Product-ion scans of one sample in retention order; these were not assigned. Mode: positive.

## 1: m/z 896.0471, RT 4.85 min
# mass/charge, Height
87.044, 18
89.059, 29
102.066, 14
117.091, 18
124.081, 19
133.086, 100
146.092, 23
155.099, 29
168.106, 24
175.094, 12
177.111, 77
190.121, 14
199.124, 23
221.138, 58
232.125, 13
243.150, 25
245.140, 9
265.164, 31
287.177, 10
309.189, 16
353.220, 17
397.245, 11

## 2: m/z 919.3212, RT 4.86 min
# mass/charge, Height
87.043, 15
89.058, 60
102.066, 7
113.057, 12
117.089, 13
124.079, 16
131.068, 9
133.083, 100
146.091, 16
155.095, 18
161.116, 8
175.091, 10
177.108, 68
188.100, 12
190.117, 12
199.122, 25
221.134, 32
232.128, 8
243.147, 15
265.159, 24
309.185, 10
397.236, 12

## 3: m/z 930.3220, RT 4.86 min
# mass/charge, Height
87.042, 20
89.058, 41
117.089, 18
124.079, 11
131.068, 17
133.083, 100
134.086, 9
146.091, 17
155.095, 12
168.102, 13
175.095, 18
177.109, 83
190.116, 19
199.122, 33
219.119, 15
221.134, 68
243.146, 21
254.139, 10
265.161, 39
309.184, 12
353.213, 10
485.290, 11

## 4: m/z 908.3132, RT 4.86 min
# mass/charge, Height
87.040, 20
89.058, 46
102.064, 13
117.088, 24
124.079, 23
133.083, 83
146.090, 42
155.095, 23
168.103, 26
177.109, 100
188.097, 21
190.114, 18
199.121, 30
210.111, 16
212.130, 22
221.133, 56
222.136, 15
232.126, 13
243.149, 24
265.159, 31
309.186, 31
485.286, 15

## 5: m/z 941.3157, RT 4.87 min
# mass/charge, Height
87.041, 15
89.058, 35
102.067, 13
117.089, 12
124.077, 25
133.083, 100
146.090, 13
155.096, 26
168.104, 16
175.093, 18
177.108, 71
190.117, 13
199.120, 22
210.110, 12
212.130, 10
219.114, 10
221.135, 41
243.148, 28
265.161, 37
309.189, 24
353.211, 12
485.287, 10

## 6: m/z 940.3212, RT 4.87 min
# mass/charge, Height
87.041, 19
89.058, 46
113.057, 12
124.078, 31
131.066, 17
133.083, 100
146.092, 20
155.096, 13
161.113, 10
166.086, 10
168.103, 19
175.092, 16
177.109, 87
190.115, 18
199.122, 27
219.119, 15
221.134, 60
243.147, 25
265.160, 43
309.181, 10
441.262, 10
529.314, 10

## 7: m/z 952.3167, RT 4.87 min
# mass/charge, Height
87.041, 21
89.058, 43
102.066, 17
117.089, 23
124.079, 18
133.083, 100
134.086, 13
166.085, 11
168.106, 14
177.109, 78
178.111, 11
188.100, 13
190.116, 19
199.123, 31
212.128, 20
221.135, 57
234.142, 13
243.147, 43
265.158, 27
309.183, 28
351.195, 12
353.207, 15

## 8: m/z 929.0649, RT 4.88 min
# mass/charge, Height
89.059, 27
102.065, 11
117.090, 19
124.077, 22
131.068, 11
133.083, 100
134.086, 14
146.090, 27
155.095, 15
159.098, 11
166.084, 12
175.092, 15
177.108, 96
188.101, 14
190.115, 12
212.130, 11
221.137, 38
232.126, 12
254.137, 12
265.161, 35
287.172, 14
353.207, 19

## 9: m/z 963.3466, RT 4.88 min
# mass/charge, Height
87.041, 19
89.057, 42
117.086, 14
124.077, 18
131.066, 10
133.081, 100
134.085, 12
146.089, 15
155.094, 18
161.111, 10
168.103, 13
175.090, 12
177.105, 71
188.097, 16
190.116, 18
199.119, 23
210.108, 10
221.132, 66
243.144, 22
254.133, 9
265.160, 21
309.184, 12

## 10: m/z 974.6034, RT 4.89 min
# mass/charge, Height
87.040, 17
89.056, 42
117.086, 10
131.065, 12
133.081, 100
168.100, 13
175.090, 13
177.106, 94
178.109, 11
190.114, 23
199.118, 23
212.125, 12
219.115, 10
221.131, 44
232.121, 13
243.144, 19
265.156, 22
309.177, 15
353.206, 13
397.229, 11
485.277, 12
529.301, 11

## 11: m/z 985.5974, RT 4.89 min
# mass/charge, Height
87.040, 14
89.056, 46
117.087, 23
124.076, 15
131.064, 10
133.081, 100
146.088, 15
155.092, 17
168.102, 13
175.090, 17
177.106, 83
190.116, 11
199.117, 28
210.111, 12
212.124, 15
221.129, 32
243.145, 19
254.134, 10
265.156, 36
309.184, 14
441.253, 12
529.313, 10

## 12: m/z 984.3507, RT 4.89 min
# mass/charge, Height
87.041, 16
89.058, 35
117.087, 17
124.076, 11
131.065, 13
133.081, 100
146.089, 17
155.094, 16
161.113, 16
166.085, 15
168.101, 11
175.091, 21
177.106, 61
199.119, 20
219.114, 14
221.130, 58
232.124, 12
243.143, 29
265.156, 28
287.170, 12
309.181, 14
441.253, 10

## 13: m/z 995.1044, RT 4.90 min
# mass/charge, Height
89.056, 52
117.086, 8
124.076, 8
131.066, 17
133.082, 100
144.071, 19
146.088, 8
155.094, 17
161.111, 12
175.091, 16
177.105, 63
188.097, 13
190.113, 12
199.120, 29
212.130, 18
221.131, 58
243.143, 40
265.154, 29
309.180, 28
353.209, 13
573.333, 10
574.339, 9

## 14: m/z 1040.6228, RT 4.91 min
# mass/charge, Height
89.058, 43
113.057, 18
117.089, 15
124.076, 9
131.065, 11
133.083, 100
144.073, 16
161.113, 10
166.086, 13
168.105, 14
177.109, 50
199.122, 17
210.111, 16
212.126, 12
221.134, 75
243.146, 15
254.136, 17
265.159, 36
309.186, 14
353.209, 17
397.237, 12
529.315, 10

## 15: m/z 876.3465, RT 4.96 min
# mass/charge, Height
80.055, 10
87.045, 17
89.061, 68
102.068, 27
117.092, 12
124.081, 36
131.070, 11
133.088, 100
134.092, 8
144.079, 20
146.096, 26
155.099, 17
159.103, 9
166.092, 19
168.110, 16
177.114, 61
178.118, 10
188.102, 10
199.127, 9
210.117, 10
221.138, 16
265.168, 19

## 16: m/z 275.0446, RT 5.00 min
# mass/charge, Height
122.999, 15
124.007, 5
128.062, 9
129.070, 10
155.061, 3
158.976, 100
159.979, 9
160.973, 52

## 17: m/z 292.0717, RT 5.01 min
# mass/charge, Height
91.054, 3
122.999, 4
128.062, 6
129.069, 17
158.976, 100
159.979, 7
160.973, 52

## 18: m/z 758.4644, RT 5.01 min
# mass/charge, Height
87.045, 19
89.059, 46
102.068, 27
117.090, 13
124.081, 46
131.070, 12
133.085, 100
144.076, 15
146.093, 26
155.099, 35
166.090, 31
168.107, 14
177.112, 85
188.102, 20
199.126, 13
210.116, 21
221.139, 36
232.129, 20
243.149, 13
254.144, 12
265.163, 16
275.040, 21

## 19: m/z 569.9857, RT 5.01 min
# mass/charge, Height
58.042, 8
73.028, 37
73.064, 8
80.054, 31
87.044, 24
89.060, 100
90.064, 7
102.068, 48
124.080, 49
131.071, 11
133.086, 85
144.076, 29
166.089, 20
168.106, 8
177.113, 53
188.103, 10
190.124, 7
210.116, 8
221.139, 9
265.166, 9
393.208, 10
481.266, 17

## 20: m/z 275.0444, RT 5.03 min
# mass/charge, Height
91.053, 4
122.999, 12
124.006, 4
124.995, 5
128.061, 8
129.070, 11
132.959, 3
158.976, 100
159.980, 6
160.973, 58

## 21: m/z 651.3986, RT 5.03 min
# mass/charge, Height
73.028, 7
80.055, 17
87.045, 9
89.060, 48
102.067, 33
117.090, 8
124.079, 54
131.070, 11
133.085, 100
144.076, 27
146.093, 33
155.099, 23
166.091, 13
175.096, 11
177.112, 51
188.100, 12
190.121, 10
199.126, 9
210.115, 17
221.137, 23
254.142, 7
265.162, 7

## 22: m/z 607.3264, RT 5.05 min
# mass/charge, Height
73.029, 16
73.064, 9
80.055, 9
87.044, 12
89.060, 83
102.067, 51
124.080, 55
131.069, 17
133.085, 100
144.076, 24
146.093, 44
155.100, 16
166.088, 25
168.106, 18
177.111, 59
210.115, 18
221.138, 14
232.129, 13
254.140, 8
273.165, 10
291.169, 25
293.184, 12

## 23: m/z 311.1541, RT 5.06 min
# mass/charge, Height
124.996, 5
128.060, 9
129.070, 25
130.072, 5
160.973, 79
161.976, 55
162.970, 100
163.973, 4
219.021, 3
252.127, 3
278.033, 5

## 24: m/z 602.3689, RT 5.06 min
# mass/charge, Height
73.029, 9
80.054, 9
87.043, 12
89.060, 58
102.067, 34
124.079, 21
133.085, 100
144.077, 18
146.093, 22
155.096, 16
159.097, 9
161.119, 8
166.089, 22
168.107, 8
175.096, 13
177.112, 38
188.101, 12
190.115, 13
221.137, 13
265.160, 11
437.229, 8
525.282, 8

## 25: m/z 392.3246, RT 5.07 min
# mass/charge, Height
81.069, 31
95.085, 33
105.070, 22
107.085, 35
109.101, 50
119.085, 35
121.101, 41
133.100, 40
135.116, 43
147.116, 62
149.132, 35
159.116, 23
161.132, 44
163.148, 24
175.148, 26
187.148, 21
201.163, 22
215.179, 35
247.169, 23
261.185, 23
357.278, 100
374.306, 23

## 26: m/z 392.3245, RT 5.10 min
# mass/charge, Height
81.070, 40
93.070, 56
95.085, 83
105.070, 46
107.085, 75
109.100, 82
119.085, 62
121.100, 66
133.102, 69
135.117, 64
145.100, 28
147.116, 94
149.132, 74
159.117, 34
161.131, 67
163.147, 46
201.162, 38
215.179, 50
247.168, 27
261.184, 41
357.278, 100
374.307, 42

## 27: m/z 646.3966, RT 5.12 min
# mass/charge, Height
73.028, 17
80.054, 20
87.043, 11
89.061, 54
102.068, 49
124.081, 65
133.086, 100
144.077, 24
146.094, 35
149.021, 8
155.099, 27
166.091, 30
177.112, 62
188.105, 11
190.121, 10
193.052, 8
210.118, 18
221.142, 18
232.128, 13
243.124, 7
243.154, 7
644.016, 34

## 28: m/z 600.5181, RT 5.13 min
# mass/charge, Height
80.057, 8
89.060, 48
97.068, 7
102.067, 58
115.077, 10
124.081, 51
133.087, 100
144.076, 23
146.095, 33
155.098, 10
166.091, 23
168.108, 10
175.096, 11
177.114, 53
188.103, 12
190.119, 10
209.078, 6
221.117, 7
232.130, 9
235.794, 7
285.130, 6
459.131, 8

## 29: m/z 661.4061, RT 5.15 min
# mass/charge, Height
73.030, 17
87.044, 15
89.060, 61
102.067, 41
124.081, 59
133.086, 100
134.092, 10
144.077, 32
146.093, 52
155.099, 20
157.085, 13
166.091, 43
168.105, 18
177.113, 90
190.122, 17
199.125, 10
210.117, 13
221.135, 15
232.129, 10
234.151, 10
254.139, 17
309.190, 13

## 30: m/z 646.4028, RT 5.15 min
# mass/charge, Height
73.027, 15
87.044, 15
89.059, 68
102.067, 39
115.076, 13
124.081, 46
133.087, 100
144.077, 32
146.093, 29
155.100, 33
166.091, 27
168.107, 15
177.113, 69
188.102, 14
190.119, 12
199.095, 10
199.126, 11
210.115, 11
221.138, 33
232.129, 23
643.353, 13
644.014, 63

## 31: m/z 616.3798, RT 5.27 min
# mass/charge, Height
73.028, 21
80.053, 25
87.044, 29
89.059, 30
124.080, 23
133.085, 100
146.093, 53
166.086, 37
177.109, 92
243.144, 20
244.147, 18
323.146, 18
492.235, 20
583.305, 17
584.264, 29
613.356, 23

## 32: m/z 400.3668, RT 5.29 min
# mass/charge, Height
81.070, 7
95.086, 11
107.085, 7
145.103, 8
153.053, 6
159.114, 8
171.125, 5
173.132, 6
215.175, 5
225.160, 6
235.132, 6
239.175, 8
385.305, 10
398.340, 100

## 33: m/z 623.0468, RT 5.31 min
# mass/charge, Height
133.084, 5
331.955, 12
351.961, 9
393.971, 23
413.979, 12
415.971, 15
455.986, 20
457.980, 8
475.994, 20
477.990, 39
540.007, 100
541.005, 10
558.016, 33

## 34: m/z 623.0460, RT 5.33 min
# mass/charge, Height
89.060, 4
289.944, 4
331.952, 7
351.959, 7
393.971, 12
413.976, 11
415.974, 13
455.989, 14
457.979, 5
475.993, 21
477.989, 37
478.992, 5
540.006, 100
541.008, 10
558.017, 32

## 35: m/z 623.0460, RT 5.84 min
# mass/charge, Height
125.991, 4
269.935, 4
291.939, 4
331.953, 10
351.960, 5
353.956, 4
393.969, 17
413.976, 10
415.972, 15
455.990, 13
457.980, 6
475.993, 19
477.990, 30
478.987, 5
540.006, 100
541.008, 7
558.015, 34
559.023, 4

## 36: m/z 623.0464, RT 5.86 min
# mass/charge, Height
289.944, 5
331.955, 9
351.961, 9
352.942, 4
373.957, 4
393.970, 24
413.976, 11
415.971, 14
455.989, 20
457.983, 6
475.993, 22
477.990, 40
478.991, 5
540.006, 100
541.010, 20
558.016, 31

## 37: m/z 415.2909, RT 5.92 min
# mass/charge, Height
81.070, 14
93.069, 20
95.085, 25
105.068, 14
107.085, 19
109.100, 22
119.086, 37
121.101, 28
123.040, 11
123.081, 10
123.117, 10
131.087, 17
133.102, 17
135.115, 15
145.102, 23
147.115, 12
149.096, 9
158.976, 100
160.973, 54
161.130, 15
174.134, 9
413.265, 58

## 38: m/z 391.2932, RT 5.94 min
# mass/charge, Height
95.085, 19
105.070, 21
107.085, 31
109.101, 22
119.085, 22
121.101, 18
131.085, 20
133.100, 20
145.100, 100
147.116, 30
149.132, 40
159.116, 30
185.132, 17
199.148, 41
201.163, 32
213.163, 28
215.179, 30
227.179, 19
309.257, 90
310.262, 20
337.252, 20
355.263, 34

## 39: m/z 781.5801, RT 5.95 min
# mass/charge, Height
115.083, 7
271.106, 6
309.256, 46
310.265, 13
327.148, 6
337.249, 12
338.252, 9
355.261, 76
356.262, 11
373.274, 100
374.274, 32
375.284, 5
391.286, 83
392.290, 29
640.456, 5

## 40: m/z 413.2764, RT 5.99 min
# mass/charge, Height
80.946, 40
81.070, 70
90.976, 36
95.086, 46
105.070, 48
113.060, 47
119.085, 52
123.041, 51
123.078, 100
124.082, 33
135.115, 35
137.096, 38
145.101, 40
175.111, 37
197.122, 38
205.088, 37
209.074, 45
237.166, 37
269.187, 40
313.209, 49
352.872, 38

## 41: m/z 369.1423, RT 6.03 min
# mass/charge, Height
81.069, 5
89.037, 14
105.070, 5
117.033, 29
118.036, 5
121.063, 4
134.038, 6
136.051, 6
137.060, 16
145.027, 100
146.035, 19
149.059, 14
161.060, 21
177.055, 66
178.056, 6
219.066, 4
221.062, 6
225.090, 11
253.086, 13
254.096, 6
268.262, 30
285.112, 9

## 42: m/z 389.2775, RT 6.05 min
# mass/charge, Height
95.084, 16
105.069, 24
107.085, 23
119.086, 27
131.085, 15
133.100, 24
145.100, 56
147.117, 100
148.119, 16
149.132, 21
157.099, 20
161.134, 18
197.132, 25
199.148, 35
201.164, 16
211.147, 16
213.162, 39
307.242, 22
309.256, 16
325.253, 72
335.238, 16
353.246, 22

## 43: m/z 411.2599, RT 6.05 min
# mass/charge, Height
235.069, 96
351.182, 100

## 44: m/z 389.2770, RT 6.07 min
# mass/charge, Height
95.085, 13
105.069, 21
107.084, 14
119.085, 27
121.100, 13
131.083, 17
133.101, 18
143.084, 14
145.100, 53
147.116, 100
159.116, 33
161.131, 15
185.133, 23
197.132, 17
199.149, 17
209.135, 13
211.145, 21
213.162, 27
307.240, 15
325.251, 62
335.235, 13
353.248, 12

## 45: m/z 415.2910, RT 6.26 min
# mass/charge, Height
81.070, 33
93.067, 35
147.118, 33
173.134, 35
222.157, 33
235.168, 32
341.269, 29
357.282, 100
395.228, 72
413.239, 56

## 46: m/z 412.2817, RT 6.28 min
# mass/charge, Height
93.070, 14
135.116, 11
139.004, 12
147.115, 28
159.116, 11
161.132, 18
173.133, 14
195.134, 15
209.077, 11
215.181, 32
221.149, 31
283.115, 14
285.253, 14
321.259, 12
357.280, 100
358.279, 15
359.282, 20

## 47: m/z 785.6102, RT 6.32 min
# mass/charge, Height
125.024, 6
155.068, 5
195.102, 5
235.172, 7
243.210, 5
245.146, 5
321.259, 5
337.251, 22
355.260, 21
356.273, 14
357.278, 100
358.277, 30
373.276, 22
374.276, 10

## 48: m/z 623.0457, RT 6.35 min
# mass/charge, Height
289.946, 4
331.950, 9
351.959, 5
353.955, 5
393.972, 14
413.977, 12
415.973, 13
455.987, 12
457.986, 7
475.990, 17
477.989, 28
540.004, 100
541.006, 13
558.017, 26

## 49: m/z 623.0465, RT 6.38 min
# mass/charge, Height
289.939, 4
291.936, 5
331.955, 10
351.964, 6
353.953, 6
393.971, 18
413.976, 13
415.972, 9
455.987, 17
475.994, 17
477.989, 43
478.994, 4
540.006, 100
541.013, 11
558.017, 31

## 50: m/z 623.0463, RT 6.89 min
# mass/charge, Height
269.936, 5
289.940, 6
290.929, 5
331.953, 9
333.947, 5
351.960, 8
353.956, 7
393.970, 20
411.984, 5
413.977, 9
415.971, 17
455.988, 17
475.992, 21
477.989, 39
540.006, 100
541.010, 12
558.018, 35

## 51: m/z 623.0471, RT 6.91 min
# mass/charge, Height
186.960, 4
246.924, 4
267.942, 4
289.943, 7
329.957, 4
331.950, 9
333.949, 6
351.958, 4
393.970, 12
395.964, 4
413.977, 14
415.972, 18
455.986, 18
457.985, 4
475.995, 15
477.987, 41
478.990, 6
540.006, 100
541.009, 9
558.018, 31
602.025, 4

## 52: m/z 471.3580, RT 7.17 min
# mass/charge, Height
95.086, 20
128.955, 23
135.078, 37
135.115, 74
139.111, 26
149.095, 19
161.131, 27
163.152, 22
175.148, 26
177.162, 19
189.164, 100
193.120, 20
199.148, 22
201.160, 19
217.160, 26
235.171, 59
263.164, 33
271.205, 22
317.212, 90
318.217, 28
407.334, 33
425.331, 21

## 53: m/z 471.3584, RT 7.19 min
# mass/charge, Height
93.070, 20
95.086, 35
107.084, 22
109.102, 18
121.101, 29
133.099, 19
135.078, 21
135.116, 32
149.095, 23
159.114, 21
173.132, 18
175.149, 58
177.162, 28
189.166, 31
217.157, 51
235.170, 100
263.161, 22
271.208, 37
317.215, 57
318.211, 23
407.332, 31
425.338, 18

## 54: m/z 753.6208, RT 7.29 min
# mass/charge, Height
121.101, 3
135.116, 7
137.132, 4
149.133, 7
163.147, 7
177.164, 7
181.122, 3
191.178, 7
195.138, 9
209.152, 7
223.170, 3
235.172, 3
237.185, 4
245.228, 3
249.183, 6
263.199, 5
323.276, 10
324.279, 5
341.286, 19
342.285, 8
359.294, 100
360.296, 31

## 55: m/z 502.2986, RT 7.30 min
# mass/charge, Height
113.059, 6
209.080, 13
343.816, 5
397.242, 55
398.240, 19
415.249, 92
416.254, 46
417.256, 11
433.264, 100
434.266, 31
435.269, 8
451.275, 59
452.271, 23

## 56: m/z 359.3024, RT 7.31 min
# mass/charge, Height
67.054, 18
79.053, 15
81.070, 42
91.054, 19
93.070, 41
95.086, 70
105.070, 26
107.085, 76
109.101, 54
119.084, 15
121.100, 66
133.101, 27
135.079, 14
135.116, 100
145.099, 12
147.116, 24
149.131, 70
151.110, 16
161.132, 14
163.147, 26
175.149, 14
177.126, 22

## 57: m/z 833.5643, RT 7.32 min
# mass/charge, Height
80.948, 37
82.945, 7
123.040, 9
195.141, 6
225.073, 4
293.177, 5
301.157, 6
401.223, 6
451.269, 5
455.312, 27
456.316, 17
457.244, 100
458.249, 26
459.243, 42
490.261, 5
791.570, 5

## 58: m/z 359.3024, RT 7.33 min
# mass/charge, Height
67.055, 21
81.069, 65
91.053, 23
93.070, 41
95.085, 86
105.070, 41
107.085, 92
109.101, 60
110.104, 14
121.101, 100
131.086, 17
133.102, 22
135.116, 93
147.116, 24
149.132, 69
151.110, 14
159.115, 23
161.133, 21
163.147, 37
177.164, 17
195.135, 15
217.197, 16

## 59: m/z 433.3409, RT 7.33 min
# mass/charge, Height
95.085, 5
107.084, 7
109.100, 5
113.056, 6
131.086, 5
133.101, 4
135.116, 9
145.097, 6
147.118, 17
148.119, 4
159.117, 13
161.131, 18
162.136, 3
173.134, 18
255.212, 100
256.214, 19
257.221, 4
273.221, 65
274.226, 13
275.227, 6
415.323, 12
416.333, 7

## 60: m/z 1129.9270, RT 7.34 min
# mass/charge, Height
249.181, 4
341.285, 15
342.289, 4
359.295, 100
360.299, 33
361.296, 3
735.575, 5
753.605, 9
754.605, 6

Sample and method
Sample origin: Homo sapiens
Acquired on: maXis
Preparation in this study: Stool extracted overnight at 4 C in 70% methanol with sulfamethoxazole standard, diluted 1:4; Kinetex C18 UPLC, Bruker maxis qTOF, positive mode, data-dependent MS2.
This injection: clinical group: ulcerative colitis; material: feces
Dataset: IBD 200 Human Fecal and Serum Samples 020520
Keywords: human, fecal, IBD
MassIVE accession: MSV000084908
